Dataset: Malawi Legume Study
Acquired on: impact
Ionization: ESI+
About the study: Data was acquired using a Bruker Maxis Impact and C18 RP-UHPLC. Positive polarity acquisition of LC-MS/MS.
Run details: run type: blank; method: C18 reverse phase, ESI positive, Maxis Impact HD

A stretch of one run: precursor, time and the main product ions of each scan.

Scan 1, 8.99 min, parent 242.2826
peaks <- data.frame(mzs = c(242.282, 134.984, 85.101, 115.963, 184.165),
  intensities = c(100.00, 8.16, 4.76, 4.53, 4.53))

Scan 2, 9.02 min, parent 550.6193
peaks <- data.frame(mzs = c(298.347, 548.406, 80.951, 537.220, 216.918, 82.943, 382.870, 528.353, 336.334, 509.852, 185.892, 244.105, 547.463, 184.895, 87.041, 218.920, 163.118, 418.865),
  intensities = c(100.00, 36.23, 33.34, 27.53, 26.09, 24.64, 24.64, 23.91, 23.18, 23.18, 21.74, 21.74, 21.01, 19.56, 18.85, 18.85, 18.12, 18.12))

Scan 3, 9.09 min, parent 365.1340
peaks <- data.frame(mzs = c(365.137, 226.952, 90.983, 184.886, 279.107, 153.022, 158.968, 177.004, 363.279, 237.109, 296.908, 361.262, 273.063, 275.103),
  intensities = c(100.00, 18.91, 14.43, 9.70, 9.20, 5.47, 5.47, 4.97, 4.97, 4.48, 4.48, 4.23, 3.98, 3.98))

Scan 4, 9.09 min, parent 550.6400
peaks <- data.frame(mzs = c(298.343, 216.927, 479.850, 299.355, 211.026, 445.832, 192.103, 509.430, 547.503, 282.278, 429.032, 271.150, 226.949, 483.002, 147.015, 218.908, 299.198, 446.715),
  intensities = c(100.00, 18.84, 18.84, 17.87, 16.42, 16.42, 15.46, 15.46, 15.46, 14.97, 14.97, 14.49, 13.52, 13.52, 13.04, 12.56, 12.56, 12.07))

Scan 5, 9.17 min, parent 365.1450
peaks <- data.frame(mzs = c(90.977, 226.949, 158.966, 307.128, 80.951, 184.891, 184.073, 284.979, 229.077, 212.076, 231.055, 237.105, 274.231, 309.124, 101.070, 305.163),
  intensities = c(100.00, 100.00, 98.21, 57.15, 55.35, 50.00, 46.41, 44.65, 39.29, 37.50, 37.50, 33.91, 33.91, 33.91, 32.15, 32.15))

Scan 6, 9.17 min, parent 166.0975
peaks <- data.frame(mzs = c(166.097, 124.085, 125.079, 84.046, 80.947, 83.063),
  intensities = c(100.00, 41.48, 7.98, 6.92, 6.12, 5.32))

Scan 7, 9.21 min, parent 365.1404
peaks <- data.frame(mzs = c(90.977, 158.965, 87.991, 341.973, 363.140, 238.074, 240.899, 244.121, 284.124, 81.070, 226.943, 127.031, 196.971),
  intensities = c(100.00, 54.62, 36.03, 33.70, 30.23, 26.74, 26.74, 25.57, 25.57, 22.08, 22.08, 19.75, 18.60))

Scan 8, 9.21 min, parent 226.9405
peaks <- data.frame(mzs = c(90.977, 158.967, 117.980, 161.964, 203.000, 184.213, 178.955, 118.986, 179.980, 181.953, 119.971, 159.149, 162.995),
  intensities = c(100.00, 22.39, 11.74, 9.13, 7.39, 6.96, 5.87, 5.65, 5.00, 4.35, 4.13, 4.13, 4.13))

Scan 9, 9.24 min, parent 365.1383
peaks <- data.frame(mzs = c(365.136, 226.952, 158.958, 239.234, 297.911, 227.052, 307.972, 309.135, 363.216, 360.142, 363.171, 244.104, 309.080),
  intensities = c(100.00, 10.14, 4.53, 3.58, 3.34, 2.75, 2.39, 2.39, 2.27, 2.15, 2.15, 1.91, 1.91))

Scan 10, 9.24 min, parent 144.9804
peaks <- data.frame(mzs = c(121.966, 144.983, 131.962, 123.962, 103.957, 122.968),
  intensities = c(100.00, 28.56, 17.08, 3.83, 3.55, 3.22))

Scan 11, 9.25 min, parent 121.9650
peaks <- data.frame(mzs = c(121.966, 122.097, 122.048, 121.946),
  intensities = c(100.00, 44.14, 14.53, 13.40))

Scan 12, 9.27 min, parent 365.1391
peaks <- data.frame(mzs = c(365.135, 90.977, 158.966, 226.955, 295.087, 299.128, 161.030, 304.983, 226.931, 125.135, 162.012, 195.062, 224.144, 295.148, 296.966, 303.814, 146.057, 335.158),
  intensities = c(100.00, 16.96, 16.71, 14.97, 7.23, 6.73, 6.48, 6.23, 5.98, 5.73, 5.73, 5.73, 5.24, 5.24, 5.24, 5.24, 4.49, 4.49))

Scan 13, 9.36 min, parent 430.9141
peaks <- data.frame(mzs = c(226.948, 158.963, 90.976, 429.278, 197.983, 253.140, 429.322, 191.105, 226.918, 285.160, 284.967, 162.994, 393.017, 428.363, 87.977, 123.053, 428.871, 429.006),
  intensities = c(100.00, 38.28, 35.52, 17.59, 11.72, 11.72, 11.38, 11.04, 9.31, 8.97, 8.28, 7.93, 7.93, 7.93, 7.59, 7.59, 7.24, 6.55))

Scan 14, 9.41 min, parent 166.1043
peaks <- data.frame(mzs = c(124.086, 148.090, 125.084, 149.089, 107.055, 107.967, 121.966, 120.076),
  intensities = c(100.00, 32.31, 30.98, 8.08, 7.07, 7.07, 7.07, 6.40))

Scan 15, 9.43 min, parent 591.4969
peaks <- data.frame(mzs = c(264.270, 588.556, 576.570, 591.496, 589.547, 265.266, 218.918, 282.284, 558.562, 158.962, 216.922, 310.310, 441.336, 589.344, 546.689, 215.097, 234.223, 226.957),
  intensities = c(100.00, 54.88, 31.27, 29.76, 14.59, 13.44, 11.32, 10.75, 8.83, 7.48, 7.48, 7.48, 6.72, 6.52, 6.14, 5.95, 5.57, 4.99))

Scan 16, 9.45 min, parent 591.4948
peaks <- data.frame(mzs = c(264.268, 576.573, 588.557, 591.492, 265.270, 282.284, 252.263, 589.553, 264.230, 577.570, 312.331, 587.577, 589.398, 237.737, 310.307, 588.610, 558.545, 226.953),
  intensities = c(100.00, 51.46, 45.04, 33.69, 22.89, 22.71, 13.18, 11.35, 9.52, 9.16, 8.97, 8.61, 8.24, 7.51, 6.96, 6.77, 6.59, 6.41))

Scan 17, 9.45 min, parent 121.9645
peaks <- data.frame(mzs = c(121.965, 103.957),
  intensities = c(100.00, 6.00))

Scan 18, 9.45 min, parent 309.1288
peaks <- data.frame(mzs = c(309.131, 80.952, 282.163, 205.015, 307.121, 90.974, 253.146, 169.098, 99.043, 286.684, 289.119, 194.185),
  intensities = c(100.00, 9.90, 8.91, 8.25, 7.92, 7.59, 7.59, 6.93, 5.94, 5.61, 5.61, 5.28))

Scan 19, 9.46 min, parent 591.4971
peaks <- data.frame(mzs = c(264.267, 576.570, 588.556, 591.500, 282.276, 577.578, 265.276, 589.406, 589.550, 252.266, 558.564, 310.306, 236.239, 253.268, 559.551, 236.205, 265.238, 587.554),
  intensities = c(100.00, 57.81, 35.25, 23.68, 21.15, 15.75, 14.36, 9.07, 8.56, 7.93, 7.81, 6.93, 6.17, 4.91, 4.91, 4.66, 4.53, 4.41))

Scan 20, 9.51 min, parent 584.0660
peaks <- data.frame(mzs = c(584.066, 225.116, 582.373, 371.168, 327.313, 329.950, 371.966, 469.687, 81.030, 228.966, 248.854, 337.114, 519.971, 278.987, 450.309, 467.907, 581.401, 90.975),
  intensities = c(100.00, 41.11, 41.11, 31.10, 30.00, 28.88, 28.88, 28.88, 27.78, 27.78, 27.78, 27.78, 26.66, 24.44, 24.44, 24.44, 24.44, 23.33))

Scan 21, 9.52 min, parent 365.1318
peaks <- data.frame(mzs = c(226.949, 90.979, 158.961, 243.096, 323.010, 158.842, 109.104, 93.985, 228.962, 81.069, 152.099, 169.033, 244.105, 363.220, 363.246, 186.887, 323.159, 297.235),
  intensities = c(100.00, 67.09, 55.70, 53.15, 41.76, 40.49, 35.43, 32.91, 32.91, 31.64, 29.12, 29.12, 29.12, 27.85, 26.58, 25.32, 25.32, 24.05))

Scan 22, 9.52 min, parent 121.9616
peaks <- data.frame(mzs = c(121.967, 122.098, 122.073, 120.958),
  intensities = c(100.00, 14.17, 5.25, 4.20))

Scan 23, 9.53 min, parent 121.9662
peaks <- data.frame(mzs = c(121.966, 83.063),
  intensities = c(100.00, 2.49))

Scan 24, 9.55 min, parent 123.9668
peaks <- data.frame(mzs = c(123.965, 107.060, 83.057, 100.948, 97.072),
  intensities = c(100.00, 11.06, 10.62, 9.73, 7.08))

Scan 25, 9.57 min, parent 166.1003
peaks <- data.frame(mzs = c(124.087, 148.087, 84.047, 125.089, 80.952, 107.058, 84.955),
  intensities = c(100.00, 21.20, 20.89, 10.74, 9.85, 6.86, 5.37))

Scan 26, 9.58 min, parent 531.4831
peaks <- data.frame(mzs = c(531.488, 226.952, 90.976, 158.964, 127.064, 286.268, 296.871, 448.977, 214.054, 523.978, 379.810, 491.164, 228.877, 352.795, 340.953, 528.471, 529.375, 256.904),
  intensities = c(100.00, 15.04, 6.19, 4.30, 3.35, 3.18, 2.49, 2.40, 2.32, 2.23, 2.06, 2.06, 1.89, 1.80, 1.72, 1.72, 1.63, 1.55))

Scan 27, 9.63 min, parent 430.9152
peaks <- data.frame(mzs = c(226.950, 90.976, 158.962, 429.308, 360.216, 257.019, 319.052, 229.003, 428.315, 226.884, 419.947, 140.143, 425.975, 429.148, 143.142, 391.199, 407.795, 412.256),
  intensities = c(100.00, 20.59, 18.75, 10.66, 6.25, 5.51, 5.51, 5.15, 5.15, 4.96, 4.96, 4.78, 4.41, 4.04, 3.86, 3.86, 3.86, 3.86))

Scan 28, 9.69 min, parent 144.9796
peaks <- data.frame(mzs = c(121.966, 144.983, 131.961, 103.956, 123.966),
  intensities = c(100.00, 22.88, 13.21, 3.71, 3.36))

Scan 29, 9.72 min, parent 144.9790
peaks <- data.frame(mzs = c(121.966, 144.982, 131.961, 123.965),
  intensities = c(100.00, 33.69, 12.31, 3.21))

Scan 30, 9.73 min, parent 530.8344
peaks <- data.frame(mzs = c(226.952, 90.978, 158.965, 200.951, 336.917, 135.004, 270.299, 104.010, 362.930, 450.999, 195.101, 151.005, 529.301, 460.937, 206.903, 91.982, 136.005, 162.996),
  intensities = c(100.00, 38.72, 20.54, 10.36, 9.64, 9.09, 6.73, 6.18, 6.18, 5.64, 5.45, 4.73, 4.73, 4.54, 4.36, 4.18, 4.18, 4.18))

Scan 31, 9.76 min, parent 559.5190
peaks <- data.frame(mzs = c(559.519, 226.951, 158.963, 90.968, 354.895, 218.918, 216.922, 215.159, 191.014, 425.001, 175.137, 258.913, 391.029, 425.242, 522.977, 117.957, 262.142, 557.446),
  intensities = c(100.00, 48.51, 25.61, 12.07, 11.08, 10.10, 9.85, 8.87, 8.62, 8.62, 7.88, 6.90, 6.90, 6.90, 6.65, 6.40, 6.16, 6.16))

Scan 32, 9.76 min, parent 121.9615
peaks <- data.frame(mzs = c(121.967, 122.082, 122.102, 122.060),
  intensities = c(100.00, 12.11, 10.99, 4.03))

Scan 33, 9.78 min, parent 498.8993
peaks <- data.frame(mzs = c(226.952, 158.965, 362.943, 90.977, 184.887, 304.969, 362.914, 294.938, 432.921, 497.319, 495.798, 496.254, 234.998, 383.132, 168.113, 284.810, 195.097, 330.055),
  intensities = c(100.00, 29.64, 14.69, 12.19, 9.97, 9.97, 9.69, 8.31, 8.31, 8.31, 8.03, 8.03, 7.76, 7.76, 7.48, 7.48, 7.20, 7.20))

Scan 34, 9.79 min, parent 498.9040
peaks <- data.frame(mzs = c(226.950, 158.965, 362.915, 227.957, 294.932, 258.282, 216.923, 430.898, 151.090, 159.970, 496.577, 300.989, 368.797, 428.973, 496.828, 314.868, 362.142, 90.975),
  intensities = c(100.00, 27.29, 14.15, 9.43, 9.43, 9.18, 8.69, 8.69, 8.44, 8.19, 7.45, 6.70, 6.20, 6.20, 6.20, 5.95, 5.95, 5.71))

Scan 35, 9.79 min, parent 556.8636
peaks <- data.frame(mzs = c(554.373, 216.921, 174.132, 320.870, 184.891, 352.797, 553.361, 226.941, 354.890, 380.983, 418.914, 487.968, 90.979, 295.188, 420.883, 514.964, 296.329, 140.066),
  intensities = c(100.00, 74.71, 57.81, 53.03, 45.78, 45.78, 45.78, 44.58, 44.58, 42.16, 38.55, 38.55, 36.13, 34.94, 30.13, 30.13, 28.91, 27.71))

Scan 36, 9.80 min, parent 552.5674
peaks <- data.frame(mzs = c(550.630, 298.345, 268.298, 552.574, 299.350, 90.978),
  intensities = c(100.00, 9.93, 8.31, 6.65, 4.11, 2.10))

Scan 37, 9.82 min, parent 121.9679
peaks <- data.frame(mzs = c(121.967, 121.087, 121.055, 122.095, 122.058),
  intensities = c(100.00, 15.77, 5.10, 4.86, 4.61))

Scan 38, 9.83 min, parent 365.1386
peaks <- data.frame(mzs = c(365.135, 90.976, 226.950, 158.966, 363.169, 159.970, 202.897, 218.799, 297.893, 92.980, 228.954, 363.046, 158.924, 80.948, 279.225, 296.862, 151.110, 181.085),
  intensities = c(100.00, 73.24, 62.40, 48.66, 8.84, 8.11, 7.86, 6.88, 6.88, 6.39, 6.14, 6.14, 5.40, 5.16, 5.16, 5.16, 4.91, 4.91))

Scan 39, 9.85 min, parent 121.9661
peaks <- data.frame(mzs = c(121.966, 105.046, 100.941),
  intensities = c(100.00, 5.07, 3.96))

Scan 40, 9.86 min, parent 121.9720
peaks <- data.frame(mzs = c(79.057),
  intensities = c(100.00))

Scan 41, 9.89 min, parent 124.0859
peaks <- data.frame(mzs = c(124.087, 83.062, 96.083),
  intensities = c(100.00, 2.78, 1.23))

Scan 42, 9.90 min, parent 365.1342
peaks <- data.frame(mzs = c(365.138, 90.978, 226.953, 158.964, 363.222, 239.084, 83.054, 161.005, 161.020, 195.092, 129.988, 205.084, 200.952, 243.097, 294.947, 250.861, 322.034, 326.000),
  intensities = c(100.00, 32.74, 28.93, 25.61, 5.30, 4.09, 3.79, 3.49, 3.49, 3.49, 3.33, 3.33, 3.18, 2.88, 2.88, 2.58, 2.42, 2.42))

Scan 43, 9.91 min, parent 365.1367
peaks <- data.frame(mzs = c(365.136, 90.978, 158.963, 226.952, 239.170, 322.979, 218.908, 177.007, 163.099, 108.988, 184.890, 128.957, 253.926, 296.854, 162.994, 328.220, 296.904),
  intensities = c(100.00, 61.04, 37.23, 24.95, 6.43, 6.04, 4.87, 4.48, 3.90, 3.70, 3.70, 3.51, 3.51, 3.51, 3.31, 3.31, 3.12))

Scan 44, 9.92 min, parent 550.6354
peaks <- data.frame(mzs = c(550.628, 298.345, 542.563, 140.068, 243.939, 345.235, 412.773, 414.196, 423.940, 507.468, 326.864, 268.291, 547.445, 280.890, 511.001, 530.843, 90.976, 158.966),
  intensities = c(100.00, 11.55, 1.73, 1.43, 1.43, 1.43, 1.43, 1.30, 1.26, 1.26, 1.21, 1.17, 1.13, 1.08, 1.08, 1.08, 1.04, 1.04))

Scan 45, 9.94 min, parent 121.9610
peaks <- data.frame(mzs = c(103.954),
  intensities = c(100.00))

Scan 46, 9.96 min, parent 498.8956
peaks <- data.frame(mzs = c(226.951, 158.964, 90.977, 362.924, 226.927, 294.948, 496.338, 90.963, 123.049, 169.984, 260.976, 363.928, 485.305, 212.976, 497.270, 158.922, 388.846, 460.969),
  intensities = c(100.00, 90.67, 31.98, 24.84, 19.25, 16.46, 13.66, 9.94, 9.63, 9.63, 9.31, 9.31, 9.31, 9.01, 8.70, 8.39, 7.45, 7.14))

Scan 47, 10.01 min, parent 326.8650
peaks <- data.frame(mzs = c(90.977, 158.963, 190.903, 90.957, 261.889, 279.903, 325.135, 235.929, 261.074, 105.002, 190.022, 304.998, 190.967, 263.880, 182.119, 217.907, 251.912, 325.222),
  intensities = c(100.00, 75.98, 17.53, 13.42, 9.74, 9.31, 8.44, 7.57, 6.27, 6.06, 5.41, 5.41, 5.19, 4.76, 4.54, 4.33, 4.33, 4.33))

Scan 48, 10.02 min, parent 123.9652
peaks <- data.frame(mzs = c(123.963, 83.063, 100.953, 105.950, 116.972),
  intensities = c(100.00, 31.04, 15.86, 14.48, 11.72))

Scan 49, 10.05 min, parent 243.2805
peaks <- data.frame(mzs = c(107.967, 85.103, 186.109, 85.081, 212.087, 90.978, 225.222),
  intensities = c(100.00, 54.87, 25.66, 17.70, 17.70, 15.93, 15.05))

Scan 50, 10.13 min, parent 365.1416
peaks <- data.frame(mzs = c(158.966, 90.977, 226.955, 363.174, 363.211, 170.968, 294.943, 227.953, 147.006, 340.171, 201.168, 290.208, 228.946, 91.981, 233.112, 267.176, 295.099, 297.096),
  intensities = c(100.00, 80.05, 73.04, 16.13, 13.78, 10.85, 9.68, 9.38, 8.80, 7.63, 7.33, 7.33, 7.04, 6.75, 6.75, 5.86, 5.57, 5.28))

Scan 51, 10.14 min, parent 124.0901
peaks <- data.frame(mzs = c(124.087, 107.061),
  intensities = c(100.00, 1.37))

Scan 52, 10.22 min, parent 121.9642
peaks <- data.frame(mzs = c(121.966, 82.066, 103.963),
  intensities = c(100.00, 8.36, 6.11))

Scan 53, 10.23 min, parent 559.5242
peaks <- data.frame(mzs = c(559.523, 226.951, 557.400, 90.980, 216.922, 158.968, 557.508, 557.959, 422.965, 216.897, 324.844, 556.977, 225.032, 495.114, 214.094, 242.280, 420.996, 421.075),
  intensities = c(100.00, 38.99, 18.31, 17.97, 15.59, 13.90, 13.56, 11.52, 10.85, 10.51, 9.83, 9.16, 8.81, 8.81, 8.47, 8.47, 8.47, 8.14))

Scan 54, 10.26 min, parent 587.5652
peaks <- data.frame(mzs = c(226.952, 158.966, 317.875, 584.411, 216.928, 420.879, 217.031, 176.042, 448.202, 246.085, 352.855, 518.915, 270.893, 387.131, 285.985, 422.971, 499.938, 565.874),
  intensities = c(100.00, 89.68, 48.46, 42.28, 40.21, 40.21, 36.10, 35.05, 33.00, 28.88, 28.88, 28.88, 27.84, 27.84, 25.77, 25.77, 25.77, 24.75))

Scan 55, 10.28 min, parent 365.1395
peaks <- data.frame(mzs = c(226.951, 90.977, 158.964, 365.135, 227.954, 295.105, 298.957, 161.016, 170.031, 363.220, 158.935, 177.133, 363.142, 363.170, 294.922, 176.974, 252.877, 82.946),
  intensities = c(100.00, 90.09, 77.78, 62.16, 10.40, 8.04, 7.80, 7.56, 6.15, 5.44, 5.20, 5.20, 5.20, 4.97, 4.73, 4.49, 4.49, 4.25))

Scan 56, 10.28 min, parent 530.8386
peaks <- data.frame(mzs = c(226.952, 158.966, 90.976, 227.956, 393.005, 362.896, 482.339, 190.904, 160.949, 399.216, 527.436, 91.984, 365.024, 529.215, 253.868, 191.905, 227.924, 97.064),
  intensities = c(100.00, 32.74, 29.22, 12.84, 10.33, 9.07, 9.07, 8.56, 8.06, 8.06, 8.06, 7.81, 7.81, 7.56, 7.06, 6.80, 6.80, 6.55))

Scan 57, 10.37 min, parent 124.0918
peaks <- data.frame(mzs = c(107.059),
  intensities = c(100.00))

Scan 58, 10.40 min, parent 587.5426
peaks <- data.frame(mzs = c(587.549, 216.921, 226.954, 352.898, 200.952, 249.925, 226.927, 539.534, 585.521, 174.960, 546.973, 110.920, 522.965, 353.008, 216.851, 252.856, 346.085, 395.133),
  intensities = c(100.00, 11.05, 9.42, 7.21, 6.34, 5.15, 4.86, 4.86, 4.86, 4.71, 4.71, 4.42, 4.42, 4.27, 4.12, 3.98, 3.98, 3.98))

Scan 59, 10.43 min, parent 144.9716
peaks <- data.frame(mzs = c(121.966, 131.961, 123.962),
  intensities = c(100.00, 10.29, 6.40))

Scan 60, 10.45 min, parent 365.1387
peaks <- data.frame(mzs = c(158.964, 226.952, 365.135, 90.978, 227.947, 298.046, 363.223, 363.255, 363.159, 219.923, 299.071, 230.969, 292.929, 231.060, 298.972, 92.106, 228.945, 229.090),
  intensities = c(100.00, 88.38, 76.42, 53.61, 7.67, 3.61, 3.39, 3.39, 3.16, 3.05, 3.05, 2.71, 2.71, 2.60, 2.48, 2.37, 2.26, 2.26))

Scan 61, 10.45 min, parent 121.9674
peaks <- data.frame(mzs = c(121.967, 122.100, 122.057, 121.074, 121.895, 122.073),
  intensities = c(100.00, 38.96, 5.71, 5.19, 5.19, 4.93))

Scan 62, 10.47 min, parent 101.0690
peaks <- data.frame(mzs = c(101.071, 83.085),
  intensities = c(100.00, 3.79))

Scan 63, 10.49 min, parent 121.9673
peaks <- data.frame(mzs = c(121.966, 122.098, 121.079, 122.077),
  intensities = c(100.00, 14.65, 9.55, 6.37))

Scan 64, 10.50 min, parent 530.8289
peaks <- data.frame(mzs = c(226.950, 158.964, 90.974, 256.968, 226.901, 328.993, 296.995, 294.940, 122.986, 176.973, 132.983, 394.928, 227.269, 191.011, 200.951, 328.013, 353.055, 250.166),
  intensities = c(100.00, 20.74, 17.04, 13.55, 10.68, 9.03, 8.42, 6.37, 6.16, 5.95, 5.75, 5.75, 5.55, 5.34, 5.34, 5.34, 5.34, 5.13))
